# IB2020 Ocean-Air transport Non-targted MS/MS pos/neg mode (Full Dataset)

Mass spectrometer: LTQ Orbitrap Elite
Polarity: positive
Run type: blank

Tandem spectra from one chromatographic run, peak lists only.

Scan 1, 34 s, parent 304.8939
90.9762 999
168.9670 51
253.8806 124

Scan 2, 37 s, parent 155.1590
91.0539 155
92.0601 278
121.0978 758
155.1589 999

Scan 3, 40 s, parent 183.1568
105.0334 72
106.0362 84
130.9820 44
146.9941 75
156.9762 54
160.9684 67
161.0091 999
166.1495 569
170.0092 43
178.9563 46

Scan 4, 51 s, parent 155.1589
91.0538 182
92.0600 247
113.9631 144
116.9657 297
121.0977 743
130.9813 102
131.9530 76
131.9737 231
144.9970 102
155.1587 999

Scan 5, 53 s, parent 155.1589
91.0538 166
92.0601 262
113.9632 183
116.9657 279
121.0976 744
130.9814 97
131.9737 239
131.9817 80
144.9971 99
155.1587 999

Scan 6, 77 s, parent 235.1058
111.0532 192
151.0386 521
175.1478 22
179.1063 26
193.1222 24
207.0535 21
217.0845 37
217.1214 40
217.1583 35
235.1048 999

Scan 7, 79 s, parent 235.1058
111.0531 182
151.0386 499
175.1479 23
189.0900 29
189.1263 25
193.1206 27
207.0531 36
217.1214 38
217.1584 36
235.1047 999

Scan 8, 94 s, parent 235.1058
111.0531 173
151.0384 475
161.0947 22
175.1113 38
179.1047 13
199.1478 13
207.0531 14
217.1210 37
217.1585 26
235.1062 999

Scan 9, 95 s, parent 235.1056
111.0531 163
151.0385 471
161.0962 20
175.0749 16
189.1263 22
217.0854 15
217.1224 24
217.1593 28
227.0756 15
235.1065 999

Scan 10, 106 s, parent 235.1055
111.0530 195
151.0385 501
177.1273 32
179.1069 20
189.0914 26
199.1470 23
207.0542 26
217.0857 26
217.1216 32
235.1062 999

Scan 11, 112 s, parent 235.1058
111.0532 169
151.0385 457
175.0748 24
175.1468 16
193.1229 18
207.0531 22
217.0851 31
217.1223 29
217.1591 30
235.1058 999

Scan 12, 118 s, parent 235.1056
111.0531 158
121.1005 14
151.0384 480
151.0623 16
175.0746 21
177.0906 22
216.2582 21
217.1208 15
217.1602 15
235.1060 999

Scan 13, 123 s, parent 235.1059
109.8680 17
111.0532 197
151.0386 509
175.0759 25
175.1122 21
193.1226 17
207.0546 24
217.1229 39
217.1587 22
235.1066 999

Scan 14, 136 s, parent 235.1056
111.0532 202
151.0385 539
175.1109 30
189.1266 32
193.1219 17
193.1919 23
217.0856 26
217.1211 34
217.1589 22
235.1050 999

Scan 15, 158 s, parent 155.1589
91.0538 152
92.0600 273
93.0662 15
113.9632 20
121.0976 740
131.9738 29
155.1586 999

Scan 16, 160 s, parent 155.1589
91.0538 160
92.0600 291
93.0663 16
121.0976 754
155.1587 999

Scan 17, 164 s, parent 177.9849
91.0538 614
119.0484 810
119.0844 999
154.9672 345
160.0740 624

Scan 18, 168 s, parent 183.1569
65.0400 26
65.0897 25
68.9005 27
79.9933 34
83.9190 27
136.9665 27
148.1825 32
150.0980 34
160.9151 83
166.1494 999

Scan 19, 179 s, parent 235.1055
102.0634 16
111.0529 161
151.0383 513
175.1103 22
189.1240 18
207.0524 19
214.0623 17
217.1213 41
217.1557 16
235.1044 999

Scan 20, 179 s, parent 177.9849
58.0057 292
68.0710 345
74.9481 309
90.9445 308
91.0541 567
103.9886 310
119.0488 969
119.0854 999
151.0822 290
160.0753 460

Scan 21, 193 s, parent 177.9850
61.0048 293
79.9230 271
89.0564 269
91.0543 775
111.9271 326
111.9948 251
119.0493 999
119.0856 591

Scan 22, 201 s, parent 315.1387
127.1301 96
149.1121 54
171.1200 333
187.1110 27
193.1019 999
315.1391 647

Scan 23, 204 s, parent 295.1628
105.0333 13
106.0370 11
146.9443 7
153.1109 7
154.1131 7
171.1201 274
172.1236 245
173.1255 245
277.1518 45
295.1622 999

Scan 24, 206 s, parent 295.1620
56.9191 5
85.0840 8
105.0329 12
106.0364 16
127.1305 8
171.1201 222
172.1237 244
173.1256 248
277.1513 44
295.1622 999

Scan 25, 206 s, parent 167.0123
107.0845 999
109.0643 622
120.9791 537
121.0637 678
125.0951 542
139.0741 991
149.0588 580
149.0946 825
158.9185 414
165.0679 734

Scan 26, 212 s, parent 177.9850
62.9037 313
85.0875 372
91.0535 692
119.0481 800
119.0841 999
150.9311 397

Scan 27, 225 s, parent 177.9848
55.0767 322
66.0595 361
91.0538 312
101.0623 320
104.0061 340
119.0485 971
119.0848 999
123.8368 411
154.9693 383
156.8837 373

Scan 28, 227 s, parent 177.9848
60.0647 330
91.0539 638
102.8918 380
109.0800 368
119.0487 861
119.0854 999
121.0848 386
137.8826 317
154.9698 431
175.0636 357

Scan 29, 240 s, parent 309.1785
117.8737 12
120.1386 12
120.8819 12
121.8969 12
185.1356 268
186.1392 314
187.1410 336
227.2823 13
273.2540 13
309.1778 999

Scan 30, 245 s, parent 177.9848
74.9973 258
105.8667 337
119.0490 999
119.0856 899
133.8276 311

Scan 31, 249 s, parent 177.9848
79.0955 347
85.9219 344
91.0535 631
93.8944 374
115.0840 393
119.0480 999
119.0843 901
131.9848 347
153.1185 350
154.9687 419

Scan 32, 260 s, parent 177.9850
79.0336 268
91.0543 514
97.9431 279
119.0491 999
119.0857 722
119.8819 473
140.9970 281
141.8506 324
154.0116 309
155.8304 283

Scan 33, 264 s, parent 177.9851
63.0730 311
69.8831 267
78.9981 300
91.0543 482
104.1093 343
107.0220 316
119.0489 823
119.0855 999
160.0756 365

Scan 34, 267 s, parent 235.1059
81.0731 16
111.0532 136
124.0980 17
134.0106 16
151.0385 427
152.0221 17
197.8470 19
217.1210 26
217.1564 28
235.1044 999

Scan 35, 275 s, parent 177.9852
66.9827 371
81.9711 383
91.0531 639
97.9758 395
119.0472 972
119.0842 999
127.1223 404
146.9254 441
154.9679 752
167.8449 391

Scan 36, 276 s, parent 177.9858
52.9017 421
54.9720 440
85.8967 372
91.0538 897
93.9295 403
119.0486 999
119.0845 903
142.9616 402
165.0107 628
165.0706 443

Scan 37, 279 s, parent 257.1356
54.0243 18
85.9783 21
97.0870 20
102.9280 18
118.9733 19
141.0102 18
199.1108 22
210.1388 19
220.2538 19
257.1348 999

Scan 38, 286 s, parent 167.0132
73.0419 448
107.0845 938
121.0634 730
121.1000 886
125.0953 779
143.9661 901
149.0585 813
149.0947 999
155.1076 441
165.0683 746

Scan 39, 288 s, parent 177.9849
63.0403 320
69.0503 261
74.0942 337
87.9437 299
91.0543 773
119.0490 999
119.0856 716
137.1065 301
154.9689 650

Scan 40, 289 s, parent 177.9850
76.9451 307
91.0541 347
110.9340 295
119.0488 999
119.0848 813
138.9752 330
147.9439 355
154.9686 598
165.9629 482
174.7914 331

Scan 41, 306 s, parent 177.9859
67.9521 311
73.9461 304
91.0541 859
119.0488 999
119.0850 853
135.9643 366
143.1536 347
154.1254 376

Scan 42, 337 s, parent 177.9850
81.0305 493
82.9954 468
91.0536 935
112.9842 461
119.0486 909
119.0846 999
154.9682 564

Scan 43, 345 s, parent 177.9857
52.0687 234
60.9489 273
61.9787 235
62.0685 261
88.1050 290
91.0537 501
119.0486 999

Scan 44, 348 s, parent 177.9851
50.0007 411
50.9219 359
69.9302 366
91.0537 888
119.0484 965
119.0845 999
127.9695 459
154.9686 772
156.8042 507
160.0746 661

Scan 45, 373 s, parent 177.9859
57.9704 245
61.0726 206
65.8952 194
78.9909 226
91.0541 278
95.0067 248
119.0488 999
119.9524 229

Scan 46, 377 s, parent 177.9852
54.9952 348
63.9979 299
99.9656 361
109.0728 343
119.0485 999
119.0845 791
138.8269 348
139.0730 345
149.1649 347
169.1283 364

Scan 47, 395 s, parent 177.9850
57.9049 339
64.9879 298
81.0053 437
85.0830 347
92.0125 323
104.1108 392
119.0487 999
119.0855 687
146.8744 360
150.0898 437

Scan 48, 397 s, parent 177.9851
85.0343 312
119.0492 999
119.8833 292
170.9445 311

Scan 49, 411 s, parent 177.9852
66.0005 294
75.9874 294
91.0538 596
100.9284 285
119.0486 999
119.0852 549
141.1162 291

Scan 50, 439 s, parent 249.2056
89.9245 916
92.1131 963
95.9888 962
123.1671 906
176.0569 867
189.1630 999

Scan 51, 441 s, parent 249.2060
63.0760 342
80.0211 314
115.1419 306
129.1569 335
139.0771 339
231.1013 435
231.1375 999
235.7533 343

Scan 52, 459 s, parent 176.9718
68.0322 237
105.1207 218
131.0844 242
134.0114 357
149.0977 254
153.9370 999
159.0805 720
171.9475 467

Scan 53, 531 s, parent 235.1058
111.0532 159
151.0386 430
235.1054 999

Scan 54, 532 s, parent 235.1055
111.0533 222
151.0387 532
152.0419 29
235.1055 999

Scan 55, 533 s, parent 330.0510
289.0233 40
307.0350 670
325.0456 999
330.0508 134

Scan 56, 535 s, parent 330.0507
289.0230 44
307.0343 571
325.0449 999
330.0504 137

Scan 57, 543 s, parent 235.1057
111.0533 148
151.0387 447
235.1056 999

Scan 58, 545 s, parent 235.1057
111.0532 152
151.0385 441
235.1054 999

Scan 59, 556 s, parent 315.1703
114.9611 43
153.1021 44
154.1083 519
155.1120 40
170.0854 940
171.0890 74
181.0864 23
186.1646 41
315.1705 999

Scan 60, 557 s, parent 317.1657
116.9567 25
153.1017 34
154.1080 328
155.1119 29
156.1145 27
170.0851 125
171.0888 50
172.0807 527
186.1642 34
317.1674 999

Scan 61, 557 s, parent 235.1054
111.0531 169
151.0385 472
235.1053 999

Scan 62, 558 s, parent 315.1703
114.9610 33
153.1020 36
154.1082 383
155.1118 27
170.0853 725
171.0887 52
181.0862 18
186.1645 34
315.1702 999

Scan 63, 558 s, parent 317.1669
116.9570 24
153.1018 34
154.1081 362
155.1118 29
156.1142 30
170.0853 125
171.0886 48
172.0808 532
186.1645 31
317.1676 999

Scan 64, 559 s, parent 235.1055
111.0530 159
151.0384 467
235.1052 999

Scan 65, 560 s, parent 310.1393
70.0623 28
153.1015 336
154.1080 203
169.0788 674
170.0853 350
217.9379 26
227.0109 26
242.9992 31
289.7389 42
310.1384 999

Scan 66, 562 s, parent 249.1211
111.0531 371
151.0381 9
165.0540 310
249.1212 999

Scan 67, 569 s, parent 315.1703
114.9609 28
115.9670 12
153.1016 31
154.1080 322
170.0851 602
181.0861 19
186.1643 30
283.1144 17
315.1699 999

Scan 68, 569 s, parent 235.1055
111.0531 184
151.0384 491
235.1053 999

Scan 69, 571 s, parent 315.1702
114.9608 30
153.1019 31
154.1080 323
170.0851 597
181.0862 18
186.1644 28
283.1136 14
315.1700 999

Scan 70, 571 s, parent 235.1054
111.0531 165
151.0385 459
235.1053 999

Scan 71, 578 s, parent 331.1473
114.9608 109
115.9670 42
116.9734 38
154.1079 21
170.0851 999
181.0861 82
202.1414 241
331.1471 747

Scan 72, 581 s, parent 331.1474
145.9901 163
154.1081 263
164.0007 518
165.0063 28
170.0851 366
179.0528 390
186.1644 363
202.1415 619
234.1131 85
331.1472 999

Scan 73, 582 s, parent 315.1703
114.9608 30
115.9673 13
153.1020 28
154.1080 313
170.0851 611
181.0861 16
186.1646 34
187.1110 19
283.1133 19
315.1700 999

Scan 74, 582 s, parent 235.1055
111.0531 168
151.0385 469
235.1054 999

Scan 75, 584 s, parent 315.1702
114.9608 29
153.1013 30
154.1079 350
170.0850 601
181.0857 20
186.1639 25
187.1117 16
283.1133 22
315.1697 999

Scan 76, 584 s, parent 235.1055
111.0530 152
151.0383 472
235.1053 999

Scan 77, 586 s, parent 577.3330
66.9868 51
98.9023 36
133.1465 42
195.0981 93
295.1208 38
383.2426 156
387.8303 37
405.2231 999
440.4191 38
577.3287 820

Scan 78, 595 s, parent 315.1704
114.9609 30
153.1019 29
154.1082 317
170.0853 595
181.0867 18
186.1646 33
187.1112 23
283.1136 14
315.1701 999

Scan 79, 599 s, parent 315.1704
114.9608 28
115.9676 15
153.1018 33
154.1083 345
170.0854 647
181.0866 16
186.1648 34
187.1119 37
283.1124 22
315.1704 999

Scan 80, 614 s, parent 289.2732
115.9292 305
137.0585 299
145.9626 276
171.0126 999
183.8513 329
216.1116 262
239.1106 667
271.1686 545

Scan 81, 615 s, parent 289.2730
92.1244 566
115.1427 571
125.1347 626
127.1595 573
171.0133 999
228.0478 559
271.1676 554

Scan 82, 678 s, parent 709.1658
78.9069 12
171.9453 9
296.0875 9
347.8572 8
419.1060 8
427.0340 9
651.4450 9
666.6207 9
705.4573 9
709.1655 999

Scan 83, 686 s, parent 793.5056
219.8774 16
313.2353 57
331.2506 16
481.2751 251
482.2787 21
535.3204 111
536.3234 12
681.3753 42
775.7289 12
793.5038 999

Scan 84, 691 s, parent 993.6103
230.7675 28
313.2368 101
401.2168 42
481.2747 178
535.3229 150
536.3226 46
681.3807 136
682.3809 35
735.4166 59
993.6082 999

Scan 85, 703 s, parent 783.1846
86.9098 35
87.0207 47
124.8897 8
188.1111 9
215.0661 15
233.0762 25
527.3293 92
528.3307 23
551.4953 12
783.1838 999

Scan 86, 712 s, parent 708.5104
144.1782 49
183.1180 46
198.8603 54
218.7913 42
271.0340 38
439.2021 90
495.2639 999
551.3260 911
607.3895 314
663.4473 55

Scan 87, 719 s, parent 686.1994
91.0569 390
167.0548 346
225.0422 271
239.0941 437
299.0612 212
355.0689 192
357.0666 305
359.0269 749
360.0273 479
361.0251 999

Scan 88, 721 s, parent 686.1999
91.0570 473
167.0551 433
225.0425 321
239.0942 479
299.0619 233
355.0679 297
357.0664 380
359.0261 929
360.0268 551
361.0253 999

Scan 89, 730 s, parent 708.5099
55.0297 41
227.0365 41
310.9719 48
324.8527 42
393.2243 38
439.2017 65
495.2641 920
551.3260 999
607.3876 328
663.4494 61

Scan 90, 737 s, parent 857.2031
57.0226 91
58.9487 95
126.9744 102
145.8121 94
170.0132 101
263.7332 103
304.8761 97
571.9438 99
833.7924 109
857.2062 999

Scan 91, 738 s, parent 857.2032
60.9844 16
95.1329 33
219.1081 21
244.0677 19
333.2977 18
356.8814 18
762.0916 24
857.2021 999

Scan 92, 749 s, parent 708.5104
81.9263 38
102.9099 40
112.1483 38
126.9261 38
176.0267 52
439.2004 74
495.2638 999
539.0638 38
551.3257 935
607.3875 367

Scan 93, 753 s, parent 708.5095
120.8793 34
136.9652 38
227.2006 61
262.9240 35
439.2036 64
495.2641 999
495.3308 37
551.3264 811
607.3877 282
609.0600 40

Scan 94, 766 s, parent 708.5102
55.0298 65
214.0788 42
235.8124 42
435.1770 41
495.2634 999
551.3262 924
607.3867 362
663.4396 77
669.6694 43
674.4701 44

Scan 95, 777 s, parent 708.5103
105.0391 42
135.8320 40
190.8154 40
199.9842 43
358.4370 43
495.2641 999
551.3268 978
607.3908 369
610.3490 45
663.4469 84

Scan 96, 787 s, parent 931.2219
86.0052 16
105.9252 16
117.8679 15
128.1716 15
244.1944 17
319.1719 19
370.2891 15
464.6856 16
506.1484 17
931.2197 999

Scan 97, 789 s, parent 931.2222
152.8492 29
260.9330 35
331.8904 33
385.8132 37
394.3029 31
453.4973 30
459.0134 30
525.4353 30
650.0453 36
931.2204 999

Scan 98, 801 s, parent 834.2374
167.0550 527
239.0940 917
299.0609 999
300.0612 412
301.0573 364
355.0688 754
356.0690 337
357.0665 541
359.0261 509
361.0254 336

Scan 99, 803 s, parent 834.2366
167.0547 597
239.0941 917
299.0604 999
300.0612 410
301.0578 434
355.0687 827
356.0686 425
357.0663 583
359.0266 450
361.0256 317

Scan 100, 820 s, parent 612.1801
91.0568 427
167.0548 291
239.0940 537
241.0908 230
285.0085 205
299.0604 356
301.0581 342
355.0683 586
356.0690 359
357.0666 999

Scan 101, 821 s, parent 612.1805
91.0569 416
167.0547 362
239.0940 592
241.0912 294
285.0083 198
299.0610 407
301.0582 369
355.0685 577
356.0688 422
357.0664 999

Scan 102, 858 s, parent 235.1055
111.0531 159
131.9738 12
151.0384 443
179.1057 11
211.9266 20
217.0849 11
217.1577 11
226.8931 15
235.1054 999

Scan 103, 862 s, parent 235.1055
111.0531 180
151.0385 489
207.0543 17
211.9263 20
214.9136 12
226.8920 14
235.1057 999

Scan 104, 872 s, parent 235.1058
111.0530 163
151.0385 478
217.1212 10
217.1568 10
224.8980 12
226.8929 14
235.1056 999

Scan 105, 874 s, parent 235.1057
111.0531 153
131.9738 13
151.0385 488
211.9275 21
235.1057 999

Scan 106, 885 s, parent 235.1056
111.0532 168
151.0385 485
179.1054 10
189.0889 10
189.1257 10
211.9266 10
235.1057 999

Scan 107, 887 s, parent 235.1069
111.0531 175
151.0385 483
211.9266 19
217.0844 12
235.1057 999

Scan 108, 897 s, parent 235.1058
111.0532 173
151.0386 505
211.9266 21
217.1224 10
217.1587 14
235.1059 999

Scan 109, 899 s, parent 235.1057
111.0531 163
151.0385 463
179.1053 9
207.0528 11
211.9269 11
217.1589 12
235.1058 999

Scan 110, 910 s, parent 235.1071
60.0195 14
67.0045 15
83.8830 15
111.0530 174
151.0383 542
179.1060 24
193.1217 15
217.0849 16
226.7642 16
235.1054 999

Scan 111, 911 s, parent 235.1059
71.0994 14
76.9916 16
111.0530 156
151.0384 439
166.9817 15
179.1047 28
189.0889 15
212.0009 15
217.1207 15
235.1055 999
